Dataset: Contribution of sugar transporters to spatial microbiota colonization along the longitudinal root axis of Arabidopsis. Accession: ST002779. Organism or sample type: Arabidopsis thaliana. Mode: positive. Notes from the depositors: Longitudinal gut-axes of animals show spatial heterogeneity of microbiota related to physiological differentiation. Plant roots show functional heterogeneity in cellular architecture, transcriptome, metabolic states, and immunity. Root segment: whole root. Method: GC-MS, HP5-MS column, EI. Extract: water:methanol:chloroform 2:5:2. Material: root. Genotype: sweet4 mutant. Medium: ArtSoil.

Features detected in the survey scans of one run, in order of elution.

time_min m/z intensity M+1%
22.75 361.2 8.6e3 37
22.75 264.0 4.1e3 -
22.75 232.0 2.0e3 -
22.75 206.1 1.6e3 -
22.75 218.1 5.4e3 -
22.75 157.0 1.6e3 -
22.75 203.0 1.5e3 -
22.76 346.0 1.9e3 -
22.76 155.0 2.9e3 -
22.77 130.0 3.4e3 -
22.85 232.0 1.8e3 -
22.87 145.0 3.4e3 -
22.87 280.1 1.9e3 -
22.87 324.9 4.1e3 -
22.87 417.0 2.2e3 33
22.87 267.0 1.1e4 31
22.87 369.1 1.1e4 39
22.87 327.0 8.6e3 35
22.87 206.0 3.4e3 -
22.87 413.0 1.8e3 39
22.87 326.0 1.8e3 -
22.87 353.1 1.7e3 -
22.88 415.0 6.8e3 39
22.88 401.0 6.4e3 35
22.88 265.0 6.2e3 31
22.88 505.1 5.8e3 34
22.88 205.0 4.5e3 -
22.88 279.0 4.0e3 -
22.88 339.0 3.0e3 -
22.88 399.0 2.8e3 41
22.88 461.0 2.2e3 40
22.88 475.0 2.1e3 35
22.88 489.1 1.7e3 52
22.88 403.0 2.4e3 -
22.88 577.1 1.7e3 48
23.02 487.1 2.0e3 -
23.13 206.0 1.5e3 -
23.20 297.1 6.3e3 30
23.20 232.1 3.6e3 -
23.31 93.0 4.1e3 -
23.31 261.2 3.0e3 28
23.32 119.0 6.4e3 -
23.32 145.1 6.4e3 -
23.32 107.1 5.8e3 -
23.32 109.1 4.6e3 -
23.32 130.1 4.4e3 -
23.32 161.1 4.3e3 -
23.32 143.0 3.8e3 -
23.32 173.1 2.8e3 -
23.32 215.1 2.0e3 -
23.32 343.3 1.3e4 32
23.32 382.4 1.3e4 29
23.32 255.1 6.5e3 26
23.32 95.1 6.4e3 -
23.32 121.1 6.0e3 -
23.32 367.3 5.6e3 34
23.32 105.0 5.1e3 -
23.32 71.1 5.1e3 -
23.32 159.1 5.0e3 -
23.32 472.4 5.0e3 42
23.32 163.0 4.5e3 -
23.32 342.2 4.5e3 -
23.32 457.4 1.9e3 33
23.32 108.1 1.7e3 -
23.32 171.0 1.7e3 -
23.32 201.1 1.6e3 -
23.32 229.1 1.6e3 -
23.32 247.1 1.5e3 -
23.32 81.1 6.5e3 -
23.32 160.1 3.2e3 -
23.32 120.0 3.0e3 -
23.32 123.1 2.8e3 -
23.32 213.1 2.6e3 -
23.32 146.1 2.5e3 -
23.32 169.0 2.4e3 -
23.32 158.0 2.4e3 -
23.32 175.1 2.4e3 -
23.32 203.1 2.3e3 -
23.32 273.1 1.5e3 -
23.33 157.0 2.8e3 -
23.33 189.0 2.4e3 -
23.33 137.0 2.1e3 -
23.33 162.0 1.8e3 -
23.33 258.1 4.4e3 -
23.33 361.1 3.3e3 -
23.33 259.1 2.5e3 -
23.33 195.0 2.4e3 -
23.33 155.0 2.3e3 -
23.33 233.1 2.1e3 -
23.33 271.0 1.7e3 -
23.33 257.1 5.3e3 -
23.33 232.1 4.8e3 -
23.33 243.0 2.3e3 -
23.34 362.1 1.5e3 -
23.34 204.1 4.5e3 -
23.35 206.1 1.7e3 -
23.38 295.1 1.7e3 -
23.41 239.1 2.8e3 -
23.41 97.1 3.8e3 -
23.51 155.0 2.2e3 -
